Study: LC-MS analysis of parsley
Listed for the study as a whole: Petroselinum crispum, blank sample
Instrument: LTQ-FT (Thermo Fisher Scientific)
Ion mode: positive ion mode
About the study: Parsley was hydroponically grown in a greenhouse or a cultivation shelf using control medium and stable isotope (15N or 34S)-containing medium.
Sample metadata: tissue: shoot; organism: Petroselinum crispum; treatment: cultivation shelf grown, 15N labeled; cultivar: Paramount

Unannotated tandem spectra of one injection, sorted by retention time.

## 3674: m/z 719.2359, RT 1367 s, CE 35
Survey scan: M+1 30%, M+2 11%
strong (>30%): 615.163 473.771 378.786 496.568 443.340

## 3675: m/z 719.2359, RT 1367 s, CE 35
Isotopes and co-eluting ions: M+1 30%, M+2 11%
strong (>30%): 703.014 640.434 588.081 644.148 604.431 380.007
medium (5-30%): 651.667

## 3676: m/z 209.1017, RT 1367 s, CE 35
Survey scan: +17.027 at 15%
strong (>30%): 163.052 191.042
medium (5-30%): 180.947 144.997 193.003 167.144 168.021
weak (<5%): 165.133 148.999

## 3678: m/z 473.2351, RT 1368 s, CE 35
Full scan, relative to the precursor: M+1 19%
strong (>30%): 369.690 265.033 266.161 175.042 454.955 340.810
medium (5-30%): 347.350 396.016 295.063 311.145 357.795 399.242 258.862 325.179 427.362 221.120 136.973 253.164 134.144 428.245 456.434 416.268 175.976 203.189 278.117 370.452 239.258 254.164

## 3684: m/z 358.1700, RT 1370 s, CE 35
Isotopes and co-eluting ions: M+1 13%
strong (>30%): 294.960 340.670 258.871
medium (5-30%): 294.290 339.874 209.034 115.034 151.110
weak (<5%): 150.007 178.844

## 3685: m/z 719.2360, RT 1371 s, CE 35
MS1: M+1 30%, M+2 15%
strong (>30%): 435.413 539.468 621.581 348.825
medium (5-30%): 413.015 537.021 701.126 527.070

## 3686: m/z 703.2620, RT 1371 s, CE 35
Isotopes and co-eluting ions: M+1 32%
strong (>30%): 363.209 532.550 598.474 685.394
medium (5-30%): 585.070 394.762 275.224 569.063 331.260 613.340 537.272

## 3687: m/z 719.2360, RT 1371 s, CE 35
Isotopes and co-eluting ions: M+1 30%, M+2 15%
strong (>30%): 398.111 692.100 675.742 378.942 658.403
medium (5-30%): 395.347 590.051

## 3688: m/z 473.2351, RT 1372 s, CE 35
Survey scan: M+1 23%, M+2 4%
strong (>30%): 369.990 265.133 266.068 133.851
medium (5-30%): 258.879 295.110 221.084 339.888 340.954 246.025 326.144 357.349 295.989 456.200 455.228 274.926 345.292 396.924 407.739 178.073 260.065 311.178 428.108 175.881 222.965 144.917 288.220 374.230

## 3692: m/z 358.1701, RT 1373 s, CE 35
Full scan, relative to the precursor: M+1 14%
strong (>30%): 294.854 340.684 258.846
medium (5-30%): 208.782 114.938 339.852
weak (<5%): 150.985 257.821

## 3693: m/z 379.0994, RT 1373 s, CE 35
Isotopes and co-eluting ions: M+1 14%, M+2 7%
strong (>30%): 361.131 247.132 333.265 260.825 370.363 331.195
medium (5-30%): 245.107 355.725 287.099 276.197 289.268 343.164 231.212 295.790 317.085 369.371 348.971 303.016 141.905 360.134 216.080 148.924 249.957 246.185 334.181 264.716 194.920 201.188

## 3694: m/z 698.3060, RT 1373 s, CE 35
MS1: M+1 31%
strong (>30%): 679.516 688.833 597.254

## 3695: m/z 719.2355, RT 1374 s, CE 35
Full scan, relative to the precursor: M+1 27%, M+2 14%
strong (>30%): 538.493 311.304 527.480 651.183 344.992 403.014 548.167 659.473
medium (5-30%): 303.171 452.346 585.080

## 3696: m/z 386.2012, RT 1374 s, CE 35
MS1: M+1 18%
strong (>30%): 368.049 294.942 368.971 377.123 132.877 266.161 341.045
medium (5-30%): 265.044 177.961 226.229 206.117 340.315 178.989 248.175 144.959 344.836 296.289 354.228 282.260 350.344 353.265 333.323 314.264 283.235 185.015 259.170 342.333 115.136

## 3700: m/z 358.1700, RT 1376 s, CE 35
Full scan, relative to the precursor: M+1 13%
strong (>30%): 294.842 340.728
medium (5-30%): 209.063 339.806 151.068 114.994

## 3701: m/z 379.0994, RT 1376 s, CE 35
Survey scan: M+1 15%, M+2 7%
strong (>30%): 361.252 247.072
medium (5-30%): 230.888 279.131 333.114 261.081 303.158 137.011 307.359 277.085 280.148 199.243 273.102 342.931 271.098 349.240 181.129 276.124 290.943 311.735 306.089 289.284 315.217 265.143 254.144
weak (<5%): 369.377 358.264 266.996

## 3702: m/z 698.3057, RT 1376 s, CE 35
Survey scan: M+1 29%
strong (>30%): 538.646 473.917 565.838 674.088 680.024
medium (5-30%): 617.517 579.885

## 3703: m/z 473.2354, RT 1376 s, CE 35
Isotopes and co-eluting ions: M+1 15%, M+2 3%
strong (>30%): 265.037 368.295
medium (5-30%): 295.034 455.160 369.189 258.979 340.892 221.183 427.142 133.018 175.042 406.133 396.275 302.679 258.240
weak (<5%): 253.241 325.099 424.294 136.898 395.157 343.081

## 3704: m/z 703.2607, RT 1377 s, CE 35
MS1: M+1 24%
strong (>30%): 531.971 363.196 395.126 680.861
medium (5-30%): 685.129 466.399 477.331 605.260 365.157 405.226 513.357 240.838 495.381 539.176

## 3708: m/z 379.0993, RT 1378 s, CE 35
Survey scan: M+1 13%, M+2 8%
strong (>30%): 361.014 247.012 333.058
medium (5-30%): 261.086 369.330 131.059 265.022 361.904 275.318 217.220 323.073 325.116 257.145 278.212 289.134 278.909 271.999 193.127 276.760 234.042 195.109 216.055 109.036 369.989 316.143 343.007
weak (<5%): 315.077 332.177

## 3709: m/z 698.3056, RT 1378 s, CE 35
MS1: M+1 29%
strong (>30%): 670.710 652.352 265.754 681.468 393.652 423.067 653.606 679.526 321.384 314.172
medium (5-30%): 564.098 494.869 358.430 429.990

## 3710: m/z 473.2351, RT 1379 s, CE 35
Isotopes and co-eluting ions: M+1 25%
strong (>30%): 264.992 368.364 369.191 294.842
medium (5-30%): 133.079 253.151 175.086 455.389 302.325 340.266 221.010 396.337 360.210 427.159 341.028 328.068 241.071 325.146 454.752 162.936
weak (<5%): 179.184 436.962 426.343 203.168 288.142 323.115 157.188 177.077

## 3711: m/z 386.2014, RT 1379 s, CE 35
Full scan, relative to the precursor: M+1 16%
strong (>30%): 368.139 367.208 266.149 282.132 258.967
medium (5-30%): 236.869 133.101 359.048 115.096 253.967 374.901 324.388 373.837 229.873 370.265 377.269 265.082 371.057 189.135 224.218 376.354 349.374 354.242 314.162 178.026 350.285 295.260 273.081

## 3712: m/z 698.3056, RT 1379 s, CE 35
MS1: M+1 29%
strong (>30%): 461.375 528.084 491.277 580.957 567.551
medium (5-30%): 585.141 551.447 653.406 371.219 536.703

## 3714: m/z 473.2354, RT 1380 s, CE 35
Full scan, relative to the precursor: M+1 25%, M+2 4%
strong (>30%): 368.297 265.203 295.186 455.106
medium (5-30%): 369.159 325.121 340.968 133.092 427.142 175.082 221.175 259.179 406.814 340.132 345.152 253.043 426.142 309.947 395.227 302.198 396.045 437.158 406.142 356.773
weak (<5%): 372.967 397.023 337.144 346.157

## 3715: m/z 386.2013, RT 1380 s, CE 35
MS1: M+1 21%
strong (>30%): 368.174 295.005 266.053
medium (5-30%): 258.999 374.244 133.126 207.010 223.236 350.242 366.308 324.193 312.172 323.284 376.650 371.078 224.055 134.140 283.946 325.724 333.297 295.992 265.032 346.914 114.977 367.383 238.109 316.178 294.369

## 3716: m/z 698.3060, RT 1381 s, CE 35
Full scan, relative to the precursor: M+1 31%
strong (>30%): 491.337 459.687 547.305 663.237 580.984 595.366 389.396
medium (5-30%): 482.323 567.386 521.214 601.143 391.083

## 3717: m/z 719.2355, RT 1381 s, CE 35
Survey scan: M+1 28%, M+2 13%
strong (>30%): 641.402 588.250 515.094 598.239 296.013 587.627 589.954

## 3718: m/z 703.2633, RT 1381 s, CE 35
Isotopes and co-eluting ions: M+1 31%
strong (>30%): 532.553
medium (5-30%): 571.068 363.257 555.357 568.958 659.040 564.180 631.138 585.542 495.148 536.400 537.482 515.296 529.279 567.017
weak (<5%): 605.241 282.237

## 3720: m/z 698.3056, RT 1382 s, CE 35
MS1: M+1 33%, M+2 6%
strong (>30%): 575.462 680.660 663.654 601.341 648.575
medium (5-30%): 527.237 611.349 581.106 369.974 395.234 519.227

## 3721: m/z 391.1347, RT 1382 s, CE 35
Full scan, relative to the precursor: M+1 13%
strong (>30%): 373.150
medium (5-30%): 211.146 229.057 251.153
weak (<5%): 193.073 141.047 329.257

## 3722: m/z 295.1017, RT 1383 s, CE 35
strong (>30%): 277.123 114.948 259.121 228.178 132.971 205.054 271.245 241.075
medium (5-30%): 145.060 97.073 249.036 272.201 214.125 276.165 190.069 250.019 175.033 121.075 205.757 286.225 267.028 163.050 250.766 273.064 168.956 229.136 195.040 235.146

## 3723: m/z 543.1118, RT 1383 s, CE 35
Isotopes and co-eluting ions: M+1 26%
strong (>30%): 337.108 413.116
medium (5-30%): 309.008 525.220 412.392 395.111 336.259 233.157 319.177
weak (<5%): 425.080

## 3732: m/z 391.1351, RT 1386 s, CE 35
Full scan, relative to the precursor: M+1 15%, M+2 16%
strong (>30%): 373.189
medium (5-30%): 210.994 229.121
weak (<5%): 329.141 193.044 148.966

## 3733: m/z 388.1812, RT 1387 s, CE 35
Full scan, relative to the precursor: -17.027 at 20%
strong (>30%): 208.771 324.950 162.933
medium (5-30%): 144.928

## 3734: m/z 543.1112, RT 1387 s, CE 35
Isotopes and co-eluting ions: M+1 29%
strong (>30%): 337.041 413.098
medium (5-30%): 336.340 308.982 412.226 425.182 525.423 233.049 395.121 319.062
weak (<5%): 524.785

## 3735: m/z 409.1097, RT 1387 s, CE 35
strong (>30%): 390.980 363.074
medium (5-30%): 290.982 347.040 247.097 305.115 132.979 260.977 304.195 372.777 386.899 212.068 211.193 279.049 277.021 237.252 373.435 394.084 365.194 179.055 287.246 313.001 346.208 395.058 311.201 275.236 193.199 315.184

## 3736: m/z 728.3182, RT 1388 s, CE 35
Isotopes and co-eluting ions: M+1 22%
strong (>30%): 596.473 607.138 597.305 670.993 710.325 631.143 594.324
medium (5-30%): 405.177 578.350

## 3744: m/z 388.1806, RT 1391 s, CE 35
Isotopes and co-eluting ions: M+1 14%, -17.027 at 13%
strong (>30%): 324.999 162.859 370.701
medium (5-30%): 144.985 126.965 369.799

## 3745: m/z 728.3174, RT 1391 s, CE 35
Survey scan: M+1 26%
strong (>30%): 596.225 710.324 566.212 580.175 418.191 504.095
medium (5-30%): 388.230 410.296 345.035

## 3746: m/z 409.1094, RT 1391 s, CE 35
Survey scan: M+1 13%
strong (>30%): 391.099 291.002 247.033
medium (5-30%): 211.036 363.195 373.212 347.015 279.131 304.358 364.671 212.028 261.151 319.119 229.257 361.850 358.392 308.864 275.065
weak (<5%): 344.953 306.958 132.985 184.914 259.162 337.300 173.042 289.101 371.934

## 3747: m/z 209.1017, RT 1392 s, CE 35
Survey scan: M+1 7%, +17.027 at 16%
strong (>30%): 162.892 191.093
medium (5-30%): 144.904 168.015 181.127 166.963 164.922
weak (<5%): 176.971 193.061 146.868

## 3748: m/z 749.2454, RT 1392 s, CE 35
strong (>30%): 731.267 607.303 324.956 619.059 514.593 601.358
medium (5-30%): 557.109 488.552

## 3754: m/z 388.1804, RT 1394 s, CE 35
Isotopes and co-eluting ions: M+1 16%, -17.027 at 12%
strong (>30%): 208.882 325.007 163.020
medium (5-30%): 370.845 208.264 144.948 324.376 369.914
weak (<5%): 127.020

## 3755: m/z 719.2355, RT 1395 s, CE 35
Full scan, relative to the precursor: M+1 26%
strong (>30%): 585.122 589.791 701.252 619.011 690.170 533.831 503.231 492.470
medium (5-30%): 569.236 673.576

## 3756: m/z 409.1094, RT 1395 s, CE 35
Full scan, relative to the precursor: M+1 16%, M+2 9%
strong (>30%): 390.685 391.324 247.150 291.148 275.104 363.188 399.344
medium (5-30%): 211.152 389.237 212.062 307.268 207.137 321.159 381.364 131.119 333.291 179.054 315.073 276.953 246.127 227.095 202.925 309.335 400.405 261.146 180.206 355.012 311.243

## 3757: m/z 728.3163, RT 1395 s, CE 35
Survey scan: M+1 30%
strong (>30%): 705.991 453.297 668.315 533.320 305.226 701.865 557.672 540.558
medium (5-30%): 432.312 595.560 684.048 696.629 691.903

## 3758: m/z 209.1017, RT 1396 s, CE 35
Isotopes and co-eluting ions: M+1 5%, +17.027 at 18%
strong (>30%): 162.991 191.120
medium (5-30%): 181.111 168.038 193.024 145.004
weak (<5%): 167.139 164.971 153.033 176.890 148.980 179.096 151.088

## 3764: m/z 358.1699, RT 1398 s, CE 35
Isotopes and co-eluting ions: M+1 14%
strong (>30%): 294.868 340.739
medium (5-30%): 258.887 208.882 151.069
weak (<5%): 114.952 258.067 339.889 339.251

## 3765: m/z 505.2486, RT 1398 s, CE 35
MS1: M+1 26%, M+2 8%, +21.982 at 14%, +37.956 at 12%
strong (>30%): 253.153 335.007 487.063 414.952
medium (5-30%): 317.381 452.170 372.172 475.372 485.238 309.369 297.316 487.973 483.801 387.065 493.960 209.067 427.177 307.285 369.183
weak (<5%): 359.297 268.886 230.871 355.279 407.292

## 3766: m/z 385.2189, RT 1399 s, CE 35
strong (>30%): 133.077
medium (5-30%): 367.251 265.052 349.168
weak (<5%): 252.991 222.935
